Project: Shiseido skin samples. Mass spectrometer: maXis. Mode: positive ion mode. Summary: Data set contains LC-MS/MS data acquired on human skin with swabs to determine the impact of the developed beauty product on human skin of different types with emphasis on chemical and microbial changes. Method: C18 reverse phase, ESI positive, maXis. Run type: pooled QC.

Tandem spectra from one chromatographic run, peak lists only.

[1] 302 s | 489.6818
| m/z | rel. int. |
|---|---|
| 489.678 | 100 |
| 268.098 | 79 |
| 342.119 | 54 |
| 328.105 | 29 |
| 333.111 | 24 |
| 280.065 | 18 |
| 316.088 | 16 |
| 314.084 | 15 |
| 258.082 | 14 |
| 298.074 | 14 |

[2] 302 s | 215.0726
| m/z | rel. int. |
|---|---|
| 215.073 | 100 |
| 204.065 | 40 |
| 184.116 | 30 |
| 212.111 | 17 |
| 155.073 | 16 |
| 206.059 | 16 |
| 195.130 | 15 |
| 164.960 | 13 |
| 163.029 | 10 |
| 185.115 | 9 |

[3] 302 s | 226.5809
| m/z | rel. int. |
|---|---|
| 215.073 | 100 |
| 206.062 | 55 |
| 212.107 | 41 |
| 204.060 | 38 |
| 194.930 | 26 |
| 190.052 | 22 |
| 178.952 | 20 |
| 197.055 | 20 |
| 210.957 | 17 |
| 184.114 | 16 |

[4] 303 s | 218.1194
| m/z | rel. int. |
|---|---|
| 218.118 | 100 |
| 162.097 | 7 |
| 138.935 | 6 |
| 206.973 | 6 |
| 176.107 | 4 |
| 188.122 | 4 |
| 198.079 | 4 |

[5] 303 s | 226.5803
| m/z | rel. int. |
|---|---|
| 200.041 | 100 |
| 215.064 | 93 |
| 129.094 | 70 |
| 189.947 | 67 |
| 200.976 | 66 |
| 206.975 | 50 |
| 177.792 | 22 |

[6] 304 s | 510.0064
| m/z | rel. int. |
|---|---|
| 507.505 | 100 |
| 498.487 | 68 |
| 362.876 | 55 |
| 498.536 | 38 |
| 368.786 | 36 |
| 459.888 | 35 |
| 357.228 | 33 |
| 468.797 | 32 |
| 461.056 | 30 |
| 398.775 | 30 |

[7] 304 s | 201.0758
| m/z | rel. int. |
|---|---|
| 201.075 | 100 |
| 184.970 | 17 |
| 181.988 | 13 |
| 149.146 | 10 |
| 194.975 | 9 |
| 164.969 | 2 |

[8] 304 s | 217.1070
| m/z | rel. int. |
|---|---|
| 217.106 | 100 |
| 84.960 | 12 |
| 190.118 | 12 |
| 176.110 | 11 |
| 189.115 | 8 |

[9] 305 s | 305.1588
| m/z | rel. int. |
|---|---|
| 305.157 | 100 |
| 303.146 | 17 |
| 212.926 | 15 |
| 267.917 | 15 |
| 266.189 | 8 |
| 173.010 | 7 |
| 255.127 | 7 |
| 287.045 | 6 |
| 278.922 | 5 |
| 282.880 | 4 |

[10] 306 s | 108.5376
| m/z | rel. int. |
|---|---|
| 98.513 | 100 |
| 88.022 | 41 |
| 87.005 | 23 |
| 89.507 | 23 |
| 88.515 | 10 |
| 99.530 | 3 |

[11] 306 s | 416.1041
| m/z | rel. int. |
|---|---|
| 416.100 | 100 |
| 334.098 | 39 |
| 398.079 | 32 |
| 305.837 | 25 |
| 397.081 | 24 |
| 381.347 | 22 |
| 379.854 | 22 |
| 351.867 | 20 |
| 268.099 | 19 |
| 389.851 | 19 |

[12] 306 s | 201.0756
| m/z | rel. int. |
|---|---|
| 201.076 | 100 |
| 166.168 | 14 |
| 147.989 | 10 |
| 185.151 | 8 |

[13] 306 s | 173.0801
| m/z | rel. int. |
|---|---|
| 173.078 | 100 |
| 141.966 | 12 |

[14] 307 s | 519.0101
| m/z | rel. int. |
|---|---|
| 507.493 | 100 |
| 498.492 | 49 |
| 350.937 | 41 |
| 464.875 | 38 |
| 508.504 | 37 |
| 491.828 | 34 |
| 498.985 | 32 |
| 505.176 | 31 |
| 395.484 | 30 |
| 448.301 | 29 |

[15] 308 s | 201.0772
| m/z | rel. int. |
|---|---|
| 201.076 | 100 |
| 141.051 | 14 |

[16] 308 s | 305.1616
| m/z | rel. int. |
|---|---|
| 305.162 | 100 |
| 287.913 | 16 |
| 221.020 | 8 |
| 240.907 | 8 |
| 303.243 | 7 |
| 303.197 | 7 |
| 223.119 | 5 |
| 287.038 | 4 |
| 302.899 | 4 |
| 297.848 | 2 |

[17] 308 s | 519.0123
| m/z | rel. int. |
|---|---|
| 507.502 | 100 |
| 498.492 | 51 |
| 507.995 | 45 |
| 498.998 | 27 |
| 252.909 | 26 |
| 380.124 | 25 |
| 445.517 | 23 |
| 489.477 | 21 |
| 508.503 | 21 |
| 366.857 | 19 |

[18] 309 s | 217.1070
| m/z | rel. int. |
|---|---|
| 217.106 | 100 |
| 152.950 | 10 |
| 165.124 | 3 |

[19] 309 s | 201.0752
| m/z | rel. int. |
|---|---|
| 201.076 | 100 |
| 182.974 | 37 |
| 177.977 | 16 |
| 167.984 | 12 |

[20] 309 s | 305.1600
| m/z | rel. int. |
|---|---|
| 305.159 | 100 |
| 233.907 | 11 |
| 303.149 | 7 |

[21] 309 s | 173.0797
| m/z | rel. int. |
|---|---|
| 173.078 | 100 |
| 113.982 | 17 |
| 132.003 | 16 |
| 133.977 | 16 |
| 167.045 | 14 |
| 144.025 | 5 |
| 156.963 | 4 |

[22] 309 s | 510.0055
| m/z | rel. int. |
|---|---|
| 507.495 | 100 |
| 386.981 | 76 |
| 179.004 | 65 |
| 321.926 | 62 |
| 395.483 | 59 |
| 405.801 | 58 |
| 352.803 | 54 |
| 395.813 | 54 |
| 335.809 | 51 |
| 416.908 | 45 |

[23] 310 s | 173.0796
| m/z | rel. int. |
|---|---|
| 173.079 | 100 |
| 159.972 | 26 |
| 149.940 | 18 |
| 156.974 | 18 |
| 141.959 | 15 |

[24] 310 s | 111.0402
| m/z | rel. int. |
|---|---|
| 97.032 | 100 |
| 100.030 | 47 |
| 88.029 | 33 |

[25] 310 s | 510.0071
| m/z | rel. int. |
|---|---|
| 507.496 | 100 |
| 508.000 | 35 |
| 499.003 | 21 |
| 167.065 | 20 |
| 229.928 | 18 |
| 342.173 | 16 |
| 404.485 | 16 |
| 342.918 | 14 |
| 170.016 | 14 |
| 214.011 | 12 |

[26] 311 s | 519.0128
| m/z | rel. int. |
|---|---|
| 498.507 | 100 |
| 507.499 | 80 |
| 424.478 | 30 |
| 510.013 | 30 |
| 516.520 | 30 |
| 434.169 | 26 |
| 367.371 | 24 |
| 141.926 | 23 |
| 410.828 | 22 |
| 416.108 | 22 |

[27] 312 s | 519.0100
| m/z | rel. int. |
|---|---|
| 507.498 | 100 |
| 498.499 | 44 |
| 496.799 | 15 |
| 507.997 | 15 |
| 507.655 | 13 |
| 315.857 | 13 |
| 452.000 | 13 |
| 489.499 | 12 |
| 442.488 | 10 |
| 210.917 | 10 |

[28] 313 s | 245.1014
| m/z | rel. int. |
|---|---|
| 245.102 | 100 |
| 236.092 | 19 |
| 199.933 | 13 |
| 191.021 | 10 |
| 240.950 | 10 |
| 198.953 | 8 |
| 186.098 | 7 |

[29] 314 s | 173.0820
| m/z | rel. int. |
|---|---|
| 130.041 | 100 |
| 132.976 | 76 |
| 143.995 | 70 |

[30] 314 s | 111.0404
| m/z | rel. int. |
|---|---|
| 88.023 | 100 |
| 99.013 | 76 |
| 91.029 | 49 |
| 78.001 | 41 |
| 97.028 | 39 |
| 99.090 | 25 |
| 87.004 | 24 |
| 109.039 | 23 |
| 79.019 | 20 |
| 100.036 | 20 |

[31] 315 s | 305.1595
| m/z | rel. int. |
|---|---|
| 305.159 | 100 |
| 240.955 | 18 |
| 249.135 | 15 |
| 211.017 | 14 |
| 291.892 | 13 |
| 190.044 | 13 |
| 203.917 | 13 |
| 213.047 | 12 |
| 285.274 | 9 |

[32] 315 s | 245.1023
| m/z | rel. int. |
|---|---|
| 245.101 | 100 |
| 100.050 | 28 |
| 191.062 | 21 |
| 231.921 | 4 |

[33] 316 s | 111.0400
| m/z | rel. int. |
|---|---|
| 99.013 | 100 |
| 79.016 | 64 |
| 89.937 | 33 |
| 98.957 | 10 |

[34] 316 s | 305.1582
| m/z | rel. int. |
|---|---|
| 305.158 | 100 |
| 217.881 | 9 |
| 270.924 | 6 |
| 276.770 | 2 |

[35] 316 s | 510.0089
| m/z | rel. int. |
|---|---|
| 507.502 | 100 |
| 483.793 | 85 |
| 498.486 | 85 |
| 395.480 | 64 |
| 451.489 | 64 |
| 376.988 | 61 |
| 459.846 | 59 |
| 335.823 | 58 |
| 507.997 | 56 |
| 352.796 | 53 |

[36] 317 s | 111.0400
| m/z | rel. int. |
|---|---|
| 88.024 | 100 |
| 79.018 | 61 |
| 99.016 | 38 |
| 97.991 | 34 |
| 97.030 | 32 |
| 77.993 | 7 |

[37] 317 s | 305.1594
| m/z | rel. int. |
|---|---|
| 305.159 | 100 |
| 202.995 | 13 |
| 203.917 | 10 |
| 190.905 | 10 |
| 303.325 | 9 |
| 284.944 | 7 |
| 277.042 | 7 |
| 210.975 | 6 |
| 231.057 | 4 |
| 236.004 | 1 |

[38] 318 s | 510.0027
| m/z | rel. int. |
|---|---|
| 507.496 | 100 |
| 498.485 | 62 |
| 508.034 | 31 |
| 490.792 | 24 |
| 498.998 | 21 |
| 321.974 | 20 |
| 452.018 | 20 |
| 300.885 | 18 |
| 257.961 | 16 |
| 501.306 | 15 |

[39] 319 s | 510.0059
| m/z | rel. int. |
|---|---|
| 507.500 | 100 |
| 498.488 | 71 |
| 507.997 | 20 |
| 118.099 | 12 |
| 455.833 | 12 |
| 348.846 | 11 |
| 292.872 | 10 |
| 116.984 | 10 |
| 398.960 | 9 |
| 268.931 | 9 |

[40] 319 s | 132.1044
| m/z | rel. int. |
|---|---|
| 113.966 | 100 |
| 86.099 | 83 |
| 113.034 | 46 |
| 132.104 | 45 |

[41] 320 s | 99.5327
| m/z | rel. int. |
|---|---|
| 99.531 | 100 |
| 79.017 | 24 |
| 88.518 | 19 |
| 90.525 | 18 |
| 97.005 | 16 |
| 91.474 | 13 |
| 81.519 | 11 |
| 84.417 | 5 |
| 84.352 | 4 |

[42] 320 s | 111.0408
| m/z | rel. int. |
|---|---|
| 79.019 | 100 |
| 100.028 | 55 |
| 89.025 | 54 |
| 109.042 | 46 |
| 88.027 | 42 |
| 100.111 | 19 |

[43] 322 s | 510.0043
| m/z | rel. int. |
|---|---|
| 507.503 | 100 |
| 507.991 | 35 |
| 498.505 | 26 |
| 469.161 | 25 |
| 488.984 | 22 |
| 473.823 | 22 |
| 305.371 | 19 |
| 498.987 | 19 |
| 366.864 | 18 |
| 494.810 | 18 |

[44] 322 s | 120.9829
| m/z | rel. int. |
|---|---|
| 84.960 | 100 |
| 102.973 | 85 |
| 113.026 | 8 |

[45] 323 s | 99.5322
| m/z | rel. int. |
|---|---|
| 88.023 | 100 |
| 79.018 | 46 |
| 90.947 | 43 |

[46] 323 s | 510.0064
| m/z | rel. int. |
|---|---|
| 507.498 | 100 |
| 411.016 | 32 |
| 507.994 | 31 |
| 451.996 | 26 |
| 466.143 | 24 |
| 321.931 | 24 |
| 506.817 | 24 |
| 396.994 | 23 |
| 498.988 | 22 |
| 502.988 | 22 |

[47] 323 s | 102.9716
| m/z | rel. int. |
|---|---|
| 84.959 | 100 |
| 88.024 | 78 |
| 99.531 | 49 |
| 79.016 | 31 |
| 89.761 | 13 |

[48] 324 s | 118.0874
| m/z | rel. int. |
|---|---|
| 118.086 | 100 |
| 100.029 | 14 |

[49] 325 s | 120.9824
| m/z | rel. int. |
|---|---|
| 88.024 | 100 |
| 84.962 | 70 |
| 102.039 | 33 |
| 79.016 | 25 |
| 120.982 | 24 |
| 102.968 | 16 |
| 102.012 | 15 |
| 77.912 | 7 |
| 100.858 | 4 |

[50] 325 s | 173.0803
| m/z | rel. int. |
|---|---|
| 173.078 | 100 |
| 112.038 | 29 |
| 120.089 | 5 |

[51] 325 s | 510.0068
| m/z | rel. int. |
|---|---|
| 507.489 | 100 |
| 498.490 | 69 |
| 451.492 | 34 |
| 405.146 | 28 |
| 342.902 | 25 |
| 394.871 | 22 |
| 319.875 | 21 |
| 451.996 | 20 |
| 237.976 | 19 |
| 155.085 | 18 |

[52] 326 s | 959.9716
| m/z | rel. int. |
|---|---|
| 959.967 | 100 |
| 856.747 | 15 |
| 921.996 | 14 |
| 636.732 | 12 |
| 201.077 | 9 |
| 288.919 | 9 |
| 939.984 | 9 |
| 866.415 | 8 |
| 925.980 | 7 |
| 943.034 | 7 |

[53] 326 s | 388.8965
| m/z | rel. int. |
|---|---|
| 388.895 | 100 |
| 314.850 | 30 |
| 369.876 | 26 |
| 304.985 | 24 |
| 306.833 | 23 |
| 324.357 | 21 |
| 330.391 | 21 |
| 358.385 | 20 |
| 341.867 | 19 |
| 350.859 | 18 |

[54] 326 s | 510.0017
| m/z | rel. int. |
|---|---|
| 507.491 | 100 |
| 498.490 | 65 |
| 507.999 | 34 |
| 95.010 | 20 |
| 500.482 | 19 |
| 438.041 | 17 |
| 480.795 | 17 |
| 405.493 | 16 |
| 353.843 | 15 |
| 265.008 | 15 |

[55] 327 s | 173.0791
| m/z | rel. int. |
|---|---|
| 173.077 | 100 |
| 151.947 | 29 |
| 170.961 | 25 |
| 138.967 | 22 |
| 170.985 | 5 |

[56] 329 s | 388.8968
| m/z | rel. int. |
|---|---|
| 388.893 | 100 |
| 258.872 | 28 |
| 274.895 | 28 |
| 332.866 | 27 |
| 319.898 | 27 |
| 359.863 | 25 |
| 303.828 | 24 |
| 350.372 | 23 |
| 350.890 | 23 |
| 379.978 | 22 |

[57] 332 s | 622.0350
| m/z | rel. int. |
|---|---|
| 348.891 | 100 |
| 460.492 | 99 |
| 487.127 | 98 |
| 458.833 | 95 |
| 493.881 | 90 |
| 269.932 | 88 |
| 425.895 | 86 |
| 389.843 | 79 |
| 428.846 | 76 |
| 436.428 | 75 |

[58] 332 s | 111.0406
| m/z | rel. int. |
|---|---|
| 97.030 | 100 |
| 88.024 | 79 |
| 93.953 | 56 |
| 100.030 | 56 |
| 99.012 | 53 |
| 109.034 | 50 |
| 91.028 | 46 |
| 74.977 | 45 |
| 87.001 | 24 |
| 96.010 | 19 |

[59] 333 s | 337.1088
| m/z | rel. int. |
|---|---|
| 337.109 | 100 |
| 321.384 | 50 |
| 243.871 | 32 |
| 290.899 | 29 |
| 136.087 | 28 |
| 265.862 | 28 |
| 297.990 | 24 |
| 335.226 | 24 |
| 329.210 | 19 |
| 103.073 | 18 |

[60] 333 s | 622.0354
| m/z | rel. int. |
|---|---|
| 622.037 | 100 |
| 546.935 | 28 |
| 306.339 | 25 |
| 413.808 | 24 |
| 262.924 | 23 |
| 548.958 | 23 |
| 485.464 | 22 |
| 465.765 | 22 |
| 429.335 | 22 |
| 498.312 | 21 |
